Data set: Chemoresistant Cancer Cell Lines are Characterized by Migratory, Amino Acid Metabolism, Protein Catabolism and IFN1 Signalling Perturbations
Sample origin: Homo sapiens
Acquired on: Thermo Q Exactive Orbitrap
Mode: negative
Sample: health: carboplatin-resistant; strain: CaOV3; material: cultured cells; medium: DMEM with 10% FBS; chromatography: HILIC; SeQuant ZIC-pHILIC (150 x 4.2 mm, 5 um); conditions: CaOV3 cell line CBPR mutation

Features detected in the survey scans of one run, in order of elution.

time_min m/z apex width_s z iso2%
7.01 241.072 9.7e5 9 - -
7.01 181.991 7.2e5 4 - -
7.01 219.864 6.8e5 24 - -
7.03 171.066 3.3e6 5 - -
7.03 149.060 2.2e6 5 - -
7.03 372.155 1.7e6 6 - -
7.03 279.080 1.5e6 4 - -
7.03 242.994 1.3e6 5 - -
7.03 110.024 1.3e6 5 - -
7.03 157.087 9.7e5 8 - -
7.03 164.035 9.6e5 5 - -
7.03 142.100 9.5e5 5 - -
7.04 127.040 4.6e6 5 - -
7.04 805.384 2.1e6 28 1 16
7.04 241.996 1.9e6 8 2 -
7.04 402.666 6.7e5 4 - -
7.04 352.064 6.4e5 4 - -
7.04 285.207 5.7e5 5 - -
7.06 823.394 2.0e6 5 1 -
7.06 255.113 1.9e6 5 - -
7.06 508.121 1.8e6 5 - -
7.06 238.108 8.8e5 35 - -
7.06 208.010 8.7e5 5 - -
7.07 165.055 2.8e6 5 - -
7.07 253.557 1.9e6 5 - -
7.07 464.301 1.3e6 5 - -
7.07 1031.552 1.1e6 8 1 -
7.07 159.056 1.0e6 4 - -
7.07 414.969 8.9e5 5 - -
7.07 226.017 6.7e5 5 - -
7.07 579.215 6.7e5 13 - -
7.09 209.045 4.7e6 3 - -
7.09 149.028 4.4e6 4 - -
7.09 128.017 4.1e6 4 - -
7.09 150.989 3.8e6 5 - -
7.09 134.061 3.6e6 4 - -
7.09 126.002 3.4e6 3 - -
7.09 742.141 3.3e6 4 1 -
7.09 296.082 3.1e6 4 - -
7.09 204.124 3.1e6 5 - -
7.09 305.023 2.6e6 4 - -
7.09 289.119 2.5e6 5 - -
7.09 203.002 2.4e6 4 - -
7.09 394.695 2.2e6 42 - -
7.09 157.050 2.1e6 4 - -
7.09 135.045 2.1e6 5 - -
7.09 156.066 1.9e6 5 - -
7.09 231.589 1.8e6 5 - -
7.09 209.093 1.7e6 5 - -
7.09 595.173 1.3e6 4 - -
7.09 383.732 1.2e6 14 - -
7.09 159.102 1.2e6 3 - -
7.09 273.937 1.1e6 4 - -
7.09 373.831 1.1e6 4 - -
7.09 143.071 8.8e5 6 - -
7.09 192.981 8.5e5 5 - -
7.09 352.130 7.6e5 4 - -
7.09 105.001 6.8e5 3 - -
7.09 187.097 6.7e5 5 - -
7.09 352.041 6.6e5 8 - -
7.09 221.789 6.1e5 10 - -
7.09 185.082 5.9e5 11 - -
7.09 177.018 5.8e5 10 - -
7.10 238.072 3.7e6 4 - -
7.10 172.040 2.8e6 4 1 -
7.10 133.087 2.7e6 4 - -
7.10 867.209 2.6e6 4 - -
7.10 294.799 2.6e6 15 - -
7.10 188.035 2.3e6 4 - -
7.10 237.960 2.0e6 4 - -
7.10 259.075 1.9e6 3 - -
7.10 257.078 1.8e6 5 - -
7.10 245.093 1.4e6 3 - -
7.10 160.043 1.2e6 5 - -
7.10 168.836 1.1e6 5 - -
7.10 296.798 1.1e6 14 - -
7.10 207.865 1.0e6 27 - -
7.10 98.061 9.7e5 5 - -
7.10 611.133 7.4e5 4 - -
7.10 193.007 7.1e5 5 - -
7.10 93.034 6.6e5 9 - -
7.10 170.082 6.3e5 5 - -
7.10 151.040 5.7e5 11 - -
7.10 143.035 5.5e5 76 - -
7.12 189.542 1.7e6 21 - -
7.12 88.263 1.4e6 10 - -
7.12 408.955 7.1e5 5 - -
7.13 353.012 3.8e6 10 1 -
7.13 116.934 3.1e6 26 - -
7.13 98.967 2.0e6 165 - -
7.13 292.801 1.8e6 14 - -
7.13 598.210 1.7e6 8 1 -
7.13 353.107 1.6e6 5 - -
7.13 244.155 1.3e6 12 - -
7.13 172.830 7.9e5 23 - -
7.13 1061.157 6.9e5 5 - -
7.13 174.828 5.7e5 14 - -
7.15 724.131 4.3e6 8 1 23
7.15 127.897 3.9e6 35 - -
7.15 301.767 3.9e6 44 - -
7.15 305.763 3.7e6 72 - -
7.15 306.155 2.7e6 11 1 -
7.15 392.697 2.4e6 43 - -
7.15 146.028 1.5e6 10 - -
7.15 307.761 1.2e6 20 - -
7.15 352.977 9.5e5 5 - -
7.15 415.048 8.6e5 9 - -
7.15 705.157 8.4e5 7 - -
7.15 494.592 8.2e5 7 - -
7.15 873.187 8.2e5 5 - -
7.15 150.035 7.6e5 8 - -
7.16 707.104 3.2e6 8 1 -
7.16 375.030 1.9e6 10 1 -
7.16 396.693 9.1e5 47 - -
7.16 485.626 5.6e5 8 - -
7.18 729.085 1.6e6 7 1 -
7.18 144.066 1.3e6 13 - -
7.18 200.165 9.3e5 12 - -
7.18 232.763 5.6e5 6 - -
7.19 577.952 1.3e6 30 - -
7.19 390.699 1.2e6 42 - -
7.21 579.951 1.4e6 30 - -
7.21 217.850 5.5e5 7 - -
7.22 87.045 2.2e6 5 - -
7.22 218.828 1.3e6 14 - -
7.24 125.035 1.9e6 9 - -
7.24 289.472 6.7e5 18 - -
7.25 227.103 1.1e6 14 - -
7.25 287.797 5.7e5 14 - -
7.27 267.477 7.2e5 15 - -
7.28 89.024 3.0e6 6 - -
7.28 578.946 1.2e6 29 - -
7.28 302.978 1.2e6 22 2 -
7.30 637.130 1.6e6 9 1 -
7.30 576.945 9.3e5 31 - -
7.30 101.024 7.4e5 11 - -
7.30 288.473 5.6e5 24 - -
7.31 546.990 1.1e6 17 - -
7.31 1098.986 1.0e6 16 1 38
7.31 189.068 7.9e5 9 - -
7.31 365.658 6.1e5 14 - -
7.33 257.512 4.7e6 15 - -
7.33 472.024 1.4e6 11 - -
7.33 125.024 1.1e6 14 - -
7.33 548.488 9.8e5 16 - -
7.33 364.992 9.6e5 14 3 -
7.33 552.007 6.5e5 15 1 -
7.33 364.326 5.6e5 15 3 -
7.34 258.511 2.7e6 15 2 -
7.34 271.018 1.9e6 13 2 -
7.34 301.979 1.3e6 22 2 -
7.34 342.145 6.9e5 13 - -
7.34 1093.982 6.5e5 14 - -
7.36 518.025 4.7e6 15 1 39
7.36 515.024 4.6e6 12 - -
7.36 517.024 3.6e6 12 - -
7.36 298.155 1.7e6 10 1 -
7.36 1096.987 1.6e6 20 1 -
7.36 909.227 1.2e6 8 1 33
7.36 1094.988 1.1e6 16 1 -
7.36 604.964 9.4e5 22 - -
7.36 167.531 7.7e5 8 - -
7.36 476.092 7.2e5 15 1 -
7.36 257.008 6.7e5 12 - -
7.37 470.027 2.3e6 13 1 -
7.37 490.087 1.7e6 10 1 40
7.37 229.134 1.2e6 21 - -
7.37 258.014 1.0e6 19 - -
7.37 546.487 8.7e5 12 - -
7.39 547.990 1.5e6 15 - -
7.39 547.488 1.3e6 15 - -
7.39 272.017 1.0e6 12 - -
7.39 605.958 7.3e5 15 - -
7.41 657.316 3.2e6 15 1 12
7.41 548.989 8.8e5 15 2 -
7.41 543.043 7.3e5 13 - -
7.42 606.961 9.0e5 24 1 -
7.42 883.485 6.0e5 15 1 -
7.47 89.024 3.2e6 10 - -
7.47 196.866 1.8e6 178 - -
7.48 301.767 3.7e6 22 - -
7.48 194.868 1.9e6 154 - -
7.48 285.799 1.1e6 14 - -
7.48 283.801 8.3e5 53 - -
7.50 487.305 1.6e6 35 - -
7.51 392.697 2.0e6 10 1 98
7.51 390.699 9.9e5 10 - -
7.51 483.627 9.1e5 7 - -
7.51 307.760 8.4e5 23 - -
7.51 481.630 8.2e5 7 - -
7.51 485.626 6.7e5 6 - -
7.51 396.693 6.6e5 10 - -
7.51 489.302 6.1e5 34 1 -
7.53 496.589 8.5e5 19 - -
7.53 246.007 5.9e5 15 - -
7.54 492.593 3.1e6 46 1 75
7.54 490.595 2.2e6 48 - -
7.54 581.526 1.1e6 18 - -
7.54 583.524 9.1e5 8 - -
7.54 488.598 9.1e5 46 - -
7.54 138.056 8.5e5 24 - -
7.54 579.528 7.4e5 9 - -
7.54 670.459 5.7e5 9 - -
7.56 157.991 7.8e5 8 - -
7.56 152.035 5.5e5 10 - -
7.57 147.066 3.3e6 15 - -
7.57 89.024 2.9e6 7 - -
7.57 589.198 9.1e5 69 - -
7.59 187.839 8.5e5 18 - -
7.59 399.709 6.3e5 25 - -
7.62 219.847 2.7e6 23 - -
7.62 217.850 2.4e6 21 - -
7.63 189.837 8.9e5 24 - -
7.65 306.782 1.0e6 24 - -
7.65 267.090 9.2e5 12 - -
7.66 308.780 1.8e6 22 - -
7.66 221.845 1.2e6 16 - -
7.66 310.778 1.1e6 24 - -
7.66 133.042 7.2e5 15 - -
7.66 397.713 6.9e5 21 - -
7.68 248.023 1.1e6 12 - -
7.74 89.024 3.1e6 7 - -
7.74 85.029 7.5e5 14 - -
7.74 565.558 6.5e5 39 - -
7.75 267.962 1.7e6 15 1 25
7.75 675.388 1.4e6 25 - -
7.75 144.030 1.4e6 15 - -
7.75 344.129 8.8e5 11 - -
7.77 345.126 3.2e6 11 1 -
7.77 176.056 1.2e6 15 - -
7.77 247.999 9.1e5 12 - -
7.78 150.056 3.3e6 14 1 -
7.78 613.388 3.1e6 24 1 14
7.78 204.043 5.7e5 12 - -
7.80 87.045 2.4e6 5 - -
7.80 281.088 8.6e5 14 - -
7.80 676.391 6.8e5 20 1 -
7.80 356.895 6.0e5 11 - -
7.81 177.022 3.3e6 14 - -
7.81 265.965 2.3e6 14 1 -
7.81 387.176 1.4e6 14 1 -
7.81 337.140 6.8e5 12 - -
7.83 98.934 8.7e5 21 - -
7.83 248.997 6.2e5 15 - -
7.84 255.088 2.3e6 21 1 -
7.84 204.033 8.4e5 11 - -
7.86 248.150 8.9e5 15 - -
7.87 98.933 7.1e5 7 - -
7.87 523.286 6.2e5 10 - -
7.89 186.150 3.6e6 18 1 -
7.89 160.098 2.1e6 15 - -
7.89 514.325 2.1e6 69 - -
7.89 204.087 1.4e6 15 - -
7.90 178.047 6.5e5 10 - -
7.92 561.562 7.1e5 57 - -
7.92 134.876 5.9e5 34 - -
7.93 89.024 3.1e6 15 - -
7.93 96.935 1.6e6 108 - -
7.93 133.991 6.7e5 13 - -
7.93 376.121 6.7e5 15 - -
7.93 515.327 6.5e5 33 - -
7.95 399.665 4.0e6 80 - -
7.95 480.199 7.6e5 16 - -
7.95 134.854 6.3e5 41 - -
7.96 586.207 6.0e5 15 - -
7.98 203.002 2.1e6 15 - -
7.99 479.196 2.7e6 18 - -
8.04 125.035 5.7e5 14 - -
8.06 472.629 3.0e6 73 - -
8.06 474.627 2.9e6 121 1 -
8.06 470.631 1.2e6 65 - -
8.07 563.560 1.0e6 57 - -
8.09 89.024 2.9e6 5 - -
8.09 252.087 2.3e6 14 1 -
8.10 164.035 9.0e5 12 - -
8.12 220.108 5.9e5 27 - -
8.16 408.123 5.5e5 14 - -
8.18 103.040 3.1e6 15 - -
8.18 154.014 1.2e6 12 - -
8.19 204.066 4.2e6 14 - -
8.24 476.625 1.7e6 70 - -
8.24 407.656 1.6e6 58 - -
8.30 188.035 9.0e5 11 - -
8.31 238.756 3.3e6 55 - -
8.31 161.045 9.5e5 22 - -
8.31 186.040 8.1e5 12 - -
8.33 166.054 4.2e6 179 - -
8.33 89.024 3.3e6 5 - -
8.33 218.793 5.8e5 39 - -
8.34 218.067 1.2e6 11 - -
8.39 208.918 6.3e5 10 - -
8.40 387.693 3.6e6 109 - -
8.42 212.800 2.5e6 46 - -
8.46 87.008 3.8e6 8 - -
8.48 291.098 1.2e6 11 - -
8.49 332.659 4.0e6 46 - -
8.49 336.654 9.9e5 39 - -
8.49 438.134 8.1e5 20 1 -
8.51 214.798 4.1e6 47 - -
8.51 330.662 3.4e6 47 - -
8.51 334.657 2.4e6 45 - -
8.51 318.723 1.8e6 149 - -
8.51 328.664 1.4e6 44 - -
8.51 389.691 8.1e5 58 - -
8.51 323.694 6.3e5 26 - -
8.51 478.624 5.7e5 17 - -
8.54 216.795 2.4e6 44 - -
8.54 218.563 1.1e6 14 2 -
8.54 249.062 6.0e5 7 - -
8.55 160.061 1.6e6 15 - -
8.57 316.001 1.9e6 15 1 -
8.57 259.119 8.3e5 15 - -
8.57 303.109 5.6e5 15 - -
8.60 445.199 8.5e5 11 - -
8.61 317.999 1.5e6 15 - -
8.63 240.085 1.2e6 15 - -
8.63 244.099 7.3e5 15 - -
8.65 281.098 1.9e6 15 - -
8.65 146.082 8.4e5 7 - -
8.65 88.040 7.8e5 15 - -
8.65 134.876 5.9e5 22 - -
8.66 89.024 3.6e6 27 - -
8.68 132.012 2.4e6 14 - -
8.69 254.080 7.4e5 15 - -
8.72 570.211 4.2e6 11 1 14
8.72 175.549 6.9e5 8 - -
8.74 153.052 7.4e5 11 - -
8.74 183.923 5.8e5 15 - -
8.75 473.833 1.1e6 11 - -
8.75 309.121 7.3e5 15 - -
8.75 725.193 6.4e5 15 - -
8.75 803.437 5.8e5 16 - -
8.77 273.839 1.6e6 14 - -
8.77 362.772 8.3e5 16 - -
8.77 369.033 6.4e5 15 - -
8.78 196.072 2.6e6 15 1 -
8.78 275.837 1.9e6 14 - -
8.78 413.023 1.8e6 15 1 -
8.78 405.010 1.5e6 15 - -
8.78 364.770 1.2e6 12 - -
8.78 277.835 8.4e5 13 - -
8.78 306.104 8.1e5 8 - -
8.78 678.232 7.4e5 18 1 -
8.78 239.076 5.6e5 10 - -
8.80 175.047 2.6e6 15 - -
8.80 185.868 1.4e6 132 - -
8.80 273.124 1.3e6 14 - -
8.80 117.034 1.2e6 13 - -
8.80 382.903 9.0e5 12 - -
8.80 644.248 7.2e5 15 1 -
8.80 366.767 7.1e5 16 - -
8.81 373.083 2.2e6 21 1 -
8.81 407.008 1.2e6 15 - -
8.81 384.901 7.9e5 14 - -
8.81 188.062 7.3e5 10 - -
8.83 415.021 8.9e5 15 - -
8.83 137.072 7.9e5 13 - -
8.83 475.831 6.2e5 16 - -
8.84 94.980 1.3e6 167 - -
8.89 117.055 8.3e5 15 - -
8.93 171.041 8.0e5 14 - -
8.96 203.067 1.1e6 16 - -
8.98 118.897 2.5e6 96 - -
8.98 242.012 6.0e5 19 - -
8.99 328.664 1.4e6 19 - -
8.99 144.030 1.3e6 15 - -
8.99 288.108 8.7e5 14 - -
8.99 296.100 7.9e5 15 - -
9.01 218.793 6.5e5 16 - -
9.04 277.017 1.1e6 15 - -
9.04 282.134 9.1e5 15 - -
9.07 336.654 8.7e5 19 - -
9.07 235.072 8.4e5 14 - -
9.07 244.806 8.2e5 15 - -
9.07 194.046 8.1e5 11 - -
9.07 246.804 7.7e5 15 - -
9.08 332.659 3.8e6 18 - -
9.08 330.662 3.2e6 19 - -
9.08 144.066 2.6e6 23 - -
9.08 146.908 9.4e5 14 - -
9.10 334.657 2.2e6 20 - -
9.10 228.838 1.1e6 13 - -
9.10 317.771 8.1e5 16 - -
9.10 315.773 6.0e5 15 - -
9.10 137.908 5.5e5 14 - -
9.13 300.758 6.2e5 64 - -
9.14 226.840 1.1e6 15 - -
9.14 202.072 5.6e5 12 - -
9.16 348.106 8.2e5 17 - -
9.19 132.864 8.5e5 5 - -
9.19 588.204 7.9e5 27 - -
9.20 88.040 6.1e5 34 - -
9.23 148.007 1.0e6 16 - -
9.25 190.072 4.4e6 19 1 -
9.25 209.827 1.8e6 128 - -
9.28 169.061 5.7e5 10 - -
9.30 295.768 7.9e5 58 - -
9.31 209.950 2.4e6 16 - -
9.31 190.018 1.3e6 13 1 -
9.31 311.843 8.0e5 15 - -
